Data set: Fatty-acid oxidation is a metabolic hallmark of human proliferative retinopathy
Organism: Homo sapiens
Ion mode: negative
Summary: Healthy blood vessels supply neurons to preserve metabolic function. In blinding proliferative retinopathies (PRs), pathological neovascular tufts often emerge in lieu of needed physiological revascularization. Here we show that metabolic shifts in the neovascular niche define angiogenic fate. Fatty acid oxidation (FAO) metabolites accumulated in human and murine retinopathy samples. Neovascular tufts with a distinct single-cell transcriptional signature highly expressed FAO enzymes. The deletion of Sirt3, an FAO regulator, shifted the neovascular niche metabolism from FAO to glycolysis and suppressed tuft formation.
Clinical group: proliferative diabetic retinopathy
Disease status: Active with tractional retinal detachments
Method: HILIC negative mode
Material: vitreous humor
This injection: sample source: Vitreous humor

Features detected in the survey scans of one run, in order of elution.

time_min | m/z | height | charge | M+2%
4.19 | 161.046 | 3.0e5 | - | -
4.19 | 204.088 | 2.8e5 | - | -
4.19 | 146.082 | 2.8e5 | - | -
4.19 | 167.837 | 2.1e5 | - | -
4.19 | 71.014 | 2.1e5 | - | -
4.19 | 135.895 | 1.9e5 | - | -
4.19 | 294.843 | 1.7e5 | - | -
4.19 | 96.970 | 4.6e5 | - | -
4.19 | 98.967 | 1.8e5 | - | -
4.20 | 212.064 | 3.3e5 | - | -
4.20 | 258.931 | 2.8e5 | - | -
4.20 | 314.893 | 2.7e5 | - | -
4.20 | 141.008 | 2.6e5 | - | -
4.20 | 176.928 | 1.8e5 | - | -
4.20 | 141.011 | 1.2e6 | - | -
4.20 | 256.934 | 4.1e5 | - | -
4.20 | 316.890 | 3.1e5 | - | -
4.20 | 174.931 | 2.9e5 | - | -
4.20 | 234.887 | 2.2e5 | - | -
4.20 | 130.957 | 2.0e5 | - | -
4.21 | 103.040 | 1.4e6 | - | -
4.21 | 154.947 | 1.3e6 | - | -
4.21 | 280.979 | 1.3e6 | 1 | 34
4.21 | 94.981 | 1.2e6 | - | -
4.21 | 129.056 | 8.0e5 | 1 | -
4.21 | 338.938 | 4.8e5 | - | -
4.21 | 173.958 | 4.7e5 | - | -
4.21 | 174.955 | 3.4e5 | - | -
4.21 | 224.947 | 3.1e5 | - | -
4.21 | 166.051 | 3.1e5 | - | -
4.21 | 340.935 | 2.6e5 | - | -
4.21 | 420.941 | 2.4e5 | - | -
4.21 | 192.023 | 2.2e5 | - | -
4.21 | 188.970 | 2.1e5 | - | -
4.21 | 296.927 | 1.7e5 | - | -
4.21 | 198.976 | 9.9e5 | 1 | 32
4.21 | 362.982 | 9.0e5 | 1 | 32
4.21 | 301.096 | 6.1e5 | - | -
4.21 | 115.040 | 5.6e5 | - | -
4.21 | 253.021 | 4.8e5 | - | -
4.21 | 285.047 | 4.5e5 | - | -
4.21 | 168.963 | 4.0e5 | - | -
4.21 | 76.970 | 3.8e5 | - | -
4.21 | 187.973 | 2.8e5 | - | -
4.21 | 315.112 | 2.8e5 | - | -
4.21 | 159.103 | 2.0e5 | - | -
4.21 | 102.957 | 2.8e5 | - | -
4.22 | 541.338 | 4.3e5 | 1 | -
4.22 | 555.356 | 1.9e5 | - | -
4.22 | 487.284 | 1.2e6 | 1 | 40
4.22 | 517.294 | 4.9e5 | 1 | 36
4.22 | 320.971 | 2.9e5 | - | -
4.22 | 444.242 | 2.9e5 | - | -
4.22 | 529.294 | 2.3e5 | - | -
4.22 | 515.322 | 1.6e5 | - | -
4.23 | 461.268 | 8.3e5 | 1 | 37
4.23 | 501.299 | 4.6e5 | 1 | 30
4.23 | 275.072 | 2.3e5 | - | -
4.23 | 143.032 | 2.3e5 | - | -
4.23 | 460.237 | 2.0e5 | - | -
4.23 | 116.975 | 1.7e5 | - | -
4.23 | 238.968 | 1.6e5 | - | -
4.23 | 156.965 | 1.6e5 | - | -
4.23 | 503.279 | 6.0e5 | 1 | 32
4.23 | 475.284 | 4.2e5 | 1 | 36
4.23 | 100.934 | 4.0e5 | - | -
4.23 | 444.985 | 3.9e5 | - | -
4.23 | 88.978 | 2.3e5 | - | -
4.23 | 309.218 | 2.2e5 | - | -
4.23 | 526.988 | 1.9e5 | - | -
4.23 | 402.974 | 1.7e5 | - | -
4.24 | 515.299 | 1.8e5 | - | -
4.24 | 130.087 | 2.5e5 | - | -
4.24 | 224.023 | 8.8e5 | - | -
4.25 | 470.033 | 2.9e5 | - | -
4.25 | 495.304 | 2.4e5 | - | -
4.25 | 211.059 | 2.2e5 | - | -
4.25 | 331.000 | 1.7e5 | - | -
4.26 | 143.021 | 1.9e6 | - | -
4.26 | 171.028 | 1.8e6 | - | -
4.26 | 181.010 | 1.5e6 | - | -
4.26 | 263.012 | 1.4e6 | - | -
4.26 | 307.028 | 2.0e5 | - | -
4.26 | 261.127 | 1.9e5 | - | -
4.26 | 455.014 | 2.1e5 | - | -
4.27 | 635.360 | 3.4e5 | - | -
4.27 | 509.022 | 3.8e5 | 1 | -
4.27 | 209.073 | 1.6e5 | - | -
4.27 | 661.375 | 1.6e5 | - | -
4.28 | 137.036 | 5.3e5 | - | -
4.28 | 469.029 | 1.9e6 | - | -
4.28 | 345.016 | 1.7e6 | 1 | -
4.28 | 306.027 | 1.0e6 | - | -
4.28 | 427.019 | 8.9e5 | - | -
4.28 | 551.032 | 7.2e5 | - | -
4.28 | 291.007 | 6.2e5 | - | -
4.28 | 277.028 | 5.1e5 | - | -
4.28 | 373.011 | 4.6e5 | - | -
4.28 | 414.255 | 2.8e5 | 1 | -
4.28 | 410.988 | 2.0e5 | - | -
